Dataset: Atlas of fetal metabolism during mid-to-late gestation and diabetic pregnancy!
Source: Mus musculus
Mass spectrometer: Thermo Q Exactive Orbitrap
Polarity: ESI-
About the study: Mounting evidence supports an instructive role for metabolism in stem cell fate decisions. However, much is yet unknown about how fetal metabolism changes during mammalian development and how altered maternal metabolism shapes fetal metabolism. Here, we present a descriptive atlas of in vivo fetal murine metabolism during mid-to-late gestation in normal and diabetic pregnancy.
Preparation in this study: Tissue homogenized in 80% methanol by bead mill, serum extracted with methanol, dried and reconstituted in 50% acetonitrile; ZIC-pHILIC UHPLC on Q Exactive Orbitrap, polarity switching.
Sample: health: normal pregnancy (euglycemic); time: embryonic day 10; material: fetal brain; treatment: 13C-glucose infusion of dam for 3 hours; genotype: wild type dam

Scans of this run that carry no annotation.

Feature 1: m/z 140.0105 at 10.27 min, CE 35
strong (>30%): 78.9576 74.9923
medium (5-30%): 73.0278 96.9684 82.1008 60.0632

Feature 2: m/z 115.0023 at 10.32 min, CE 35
strong (>30%): 71.0124
medium (5-30%): 71.0488 115.0023 68.9943

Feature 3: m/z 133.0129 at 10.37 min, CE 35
strong (>30%): 115.0022 71.0124 133.0129
medium (5-30%): 116.0059 90.9699 61.0088 72.9917 89.0229
weak (<5%): 72.0156

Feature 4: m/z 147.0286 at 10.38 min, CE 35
strong (>30%): 147.0282 87.0076 85.0282 129.0180
medium (5-30%): 79.9209 126.0624 117.0632 97.1348 71.0866 89.0280

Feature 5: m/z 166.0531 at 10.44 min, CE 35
strong (>30%): 166.0530 78.9576 79.9559
medium (5-30%): 68.9943
weak (<5%): 80.9637

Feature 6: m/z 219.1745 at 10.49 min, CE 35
strong (>30%): 219.1746
medium (5-30%): 96.9586
weak (<5%): 98.9545 98.9627

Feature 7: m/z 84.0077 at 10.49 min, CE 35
strong (>30%): 62.2451 51.9114

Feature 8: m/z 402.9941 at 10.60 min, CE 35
strong (>30%): 78.9576 158.9240 111.0191
medium (5-30%): 272.9576 96.9683 96.9587

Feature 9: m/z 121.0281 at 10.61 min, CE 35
strong (>30%): 121.0282
medium (5-30%): 94.9913 93.0331 79.9561
weak (<5%): 80.9622 119.0648 66.0484 75.9543

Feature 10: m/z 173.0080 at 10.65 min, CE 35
strong (>30%): 85.0281
medium (5-30%): 129.0179 111.0074 86.0314

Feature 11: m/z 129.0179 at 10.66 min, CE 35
strong (>30%): 85.0281
medium (5-30%): 58.9925 68.9943 86.0314 129.0178

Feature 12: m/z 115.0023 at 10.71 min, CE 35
strong (>30%): 71.0125
medium (5-30%): 71.0487 68.9943 115.0026 59.0125 96.9987
weak (<5%): 73.0389

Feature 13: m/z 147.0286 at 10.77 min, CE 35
strong (>30%): 147.0281 85.0281 87.0075

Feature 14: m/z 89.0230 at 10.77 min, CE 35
strong (>30%): 74.9893
medium (5-30%): 59.0124 75.9607 72.9917 84.1188 62.9412 55.9228 78.0213 55.9015

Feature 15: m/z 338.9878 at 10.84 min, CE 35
strong (>30%): 96.9681 78.9576 241.0113
medium (5-30%): 158.9244 302.8453 138.9787 270.9909 320.8585 296.8228
weak (<5%): 150.9783 104.8632

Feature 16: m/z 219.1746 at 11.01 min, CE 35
strong (>30%): 219.1746
weak (<5%): 78.9576

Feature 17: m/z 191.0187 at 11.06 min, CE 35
strong (>30%): 111.0073 85.0281 87.0073
medium (5-30%): 117.0179 173.0079 112.0107 154.9972 191.0186 129.0178 72.9917 73.0281

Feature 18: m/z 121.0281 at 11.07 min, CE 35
strong (>30%): 121.0280 94.9916
medium (5-30%): 93.0331
weak (<5%): 61.0429

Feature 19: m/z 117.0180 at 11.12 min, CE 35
strong (>30%): 73.0281
medium (5-30%): 117.0180 60.9917 99.0073 72.9682 99.9242
weak (<5%): 74.9925

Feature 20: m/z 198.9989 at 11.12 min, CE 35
strong (>30%): 128.9954
medium (5-30%): 68.9943 58.9925 146.9861 78.9576 176.9415

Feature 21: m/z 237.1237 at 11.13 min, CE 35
strong (>30%): 237.1236
medium (5-30%): 193.1334 166.0528 78.9575 218.9098
weak (<5%): 131.0810 200.8988 59.0123 201.2224

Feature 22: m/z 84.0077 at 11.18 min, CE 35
strong (>30%): 51.3977 52.5233

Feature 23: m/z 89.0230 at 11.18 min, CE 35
strong (>30%): 89.0230
medium (5-30%): 60.9916
weak (<5%): 59.0124 73.0102 80.9275 50.9339 55.9746

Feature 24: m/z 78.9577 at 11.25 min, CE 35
strong (>30%): 78.9576
weak (<5%): 78.9174 78.9785

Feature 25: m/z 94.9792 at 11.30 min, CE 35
strong (>30%): 76.9686 94.9791

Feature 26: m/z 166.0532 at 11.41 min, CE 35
strong (>30%): 166.0530 79.9559
medium (5-30%): 68.9943
weak (<5%): 122.9660 80.9637 140.9769 60.9916 122.0314

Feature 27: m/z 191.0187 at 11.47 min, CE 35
strong (>30%): 111.0074 87.0073 85.0281
medium (5-30%): 117.0179 129.0179 112.0107 154.9972 72.9916 191.0186 173.0077 73.0281
weak (<5%): 86.0314

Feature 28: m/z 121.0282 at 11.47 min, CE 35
strong (>30%): 121.0281 94.9916
medium (5-30%): 93.0332

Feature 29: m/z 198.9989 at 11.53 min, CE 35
strong (>30%): 128.9955
medium (5-30%): 68.9943 58.9925 146.9864 78.9575 176.9411
weak (<5%): 127.0134

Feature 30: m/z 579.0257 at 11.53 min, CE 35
strong (>30%): 158.9241 78.9576 111.0186 96.9682 272.9568
medium (5-30%): 384.9834 402.9941 323.0271 254.9901 305.0170 192.9894 211.0002 290.9665 174.9783
weak (<5%): 176.9345 138.9786

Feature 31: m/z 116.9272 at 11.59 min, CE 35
strong (>30%): 116.9272
medium (5-30%): 99.9244 60.9917 73.0281
weak (<5%): 72.9684 74.9924 71.0486 73.9245 53.9850

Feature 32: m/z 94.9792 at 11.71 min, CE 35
strong (>30%): 76.9686 94.9792

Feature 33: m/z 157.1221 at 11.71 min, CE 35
strong (>30%): 90.9699 157.1221
medium (5-30%): 74.9923
weak (<5%): 113.0591 78.9576

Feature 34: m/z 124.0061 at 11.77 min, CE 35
strong (>30%): 124.0059 79.9560
medium (5-30%): 87.9235

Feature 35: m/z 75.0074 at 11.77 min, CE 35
strong (>30%): 75.0073
medium (5-30%): 72.9916
weak (<5%): 73.0281 71.3597 53.8967 51.5181

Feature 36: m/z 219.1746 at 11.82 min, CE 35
strong (>30%): 219.1746
weak (<5%): 78.9575 215.0349

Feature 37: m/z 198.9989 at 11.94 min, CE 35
strong (>30%): 128.9954
medium (5-30%): 68.9943 58.9925 146.9863 78.9575
weak (<5%): 143.0810

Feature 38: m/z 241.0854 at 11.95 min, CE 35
strong (>30%): 145.0968
medium (5-30%): 78.9577 225.0259 214.9107 96.9683
weak (<5%): 196.7955

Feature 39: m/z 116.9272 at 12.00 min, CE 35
strong (>30%): 116.9271
medium (5-30%): 99.9243
weak (<5%): 60.9917 73.0281 72.9684 100.9244 74.9922

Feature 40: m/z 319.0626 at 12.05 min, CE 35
strong (>30%): 145.0969
medium (5-30%): 154.9460 172.9566

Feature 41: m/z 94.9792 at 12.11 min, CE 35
strong (>30%): 76.9686 94.9791

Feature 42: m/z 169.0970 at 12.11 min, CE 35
strong (>30%): 169.0971
medium (5-30%): 71.0123 125.0957
weak (<5%): 153.8972 161.0527 68.0127 79.0613 56.0872

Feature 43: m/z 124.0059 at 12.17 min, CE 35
strong (>30%): 124.0060 79.9558
medium (5-30%): 97.0105 79.9143

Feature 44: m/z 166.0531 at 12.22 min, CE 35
strong (>30%): 166.0531 79.9559
medium (5-30%): 68.9944
weak (<5%): 122.9661 80.9637 140.9767 122.0233

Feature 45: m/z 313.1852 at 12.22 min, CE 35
strong (>30%): 145.0969

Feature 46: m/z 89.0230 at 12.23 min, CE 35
strong (>30%): 89.0230
weak (<5%): 71.0124 73.0099 59.0123 60.9912 54.0222

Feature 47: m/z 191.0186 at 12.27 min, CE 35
strong (>30%): 111.0074 87.0073
medium (5-30%): 85.0281 112.0108 129.0179 191.0186
weak (<5%): 57.0330

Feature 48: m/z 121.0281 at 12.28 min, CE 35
strong (>30%): 121.0281 94.9916
medium (5-30%): 93.0334 79.9559
weak (<5%): 64.0494

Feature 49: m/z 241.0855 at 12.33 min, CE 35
strong (>30%): 145.0967
medium (5-30%): 110.0237 111.0272 225.0266 78.9576 96.9687

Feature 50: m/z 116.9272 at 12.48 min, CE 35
strong (>30%): 116.9272
medium (5-30%): 99.9244
weak (<5%): 73.0281 60.9917 72.9683 74.9924 100.9249

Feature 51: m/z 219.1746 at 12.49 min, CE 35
strong (>30%): 219.1747
weak (<5%): 215.0343

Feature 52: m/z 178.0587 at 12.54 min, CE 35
strong (>30%): 108.9324 90.9224
medium (5-30%): 78.9575 96.8966 65.8948

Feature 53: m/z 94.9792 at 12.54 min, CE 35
strong (>30%): 76.9686 94.9792

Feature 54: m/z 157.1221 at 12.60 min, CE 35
strong (>30%): 90.9699 157.1221
medium (5-30%): 74.9923 113.0594 78.9576

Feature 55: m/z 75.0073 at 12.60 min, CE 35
strong (>30%): 75.0073
weak (<5%): 72.9917 73.0282 53.0394 53.2432

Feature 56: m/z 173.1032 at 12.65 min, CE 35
strong (>30%): 131.0812
medium (5-30%): 154.9463
weak (<5%): 173.1031 132.0849 156.0768

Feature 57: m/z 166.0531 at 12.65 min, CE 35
strong (>30%): 166.0531 79.9559
medium (5-30%): 68.9943
weak (<5%): 122.9661 80.9638 140.9768 60.9916

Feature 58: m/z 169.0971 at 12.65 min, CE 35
strong (>30%): 169.0969
medium (5-30%): 125.0959 133.9186 133.9612 70.0419

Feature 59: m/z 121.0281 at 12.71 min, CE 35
strong (>30%): 121.0280 94.9916
medium (5-30%): 93.0331
weak (<5%): 52.0434 50.0524

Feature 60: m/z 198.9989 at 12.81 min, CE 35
strong (>30%): 128.9954
medium (5-30%): 68.9943 58.9925 146.9861 78.9575
weak (<5%): 176.9409
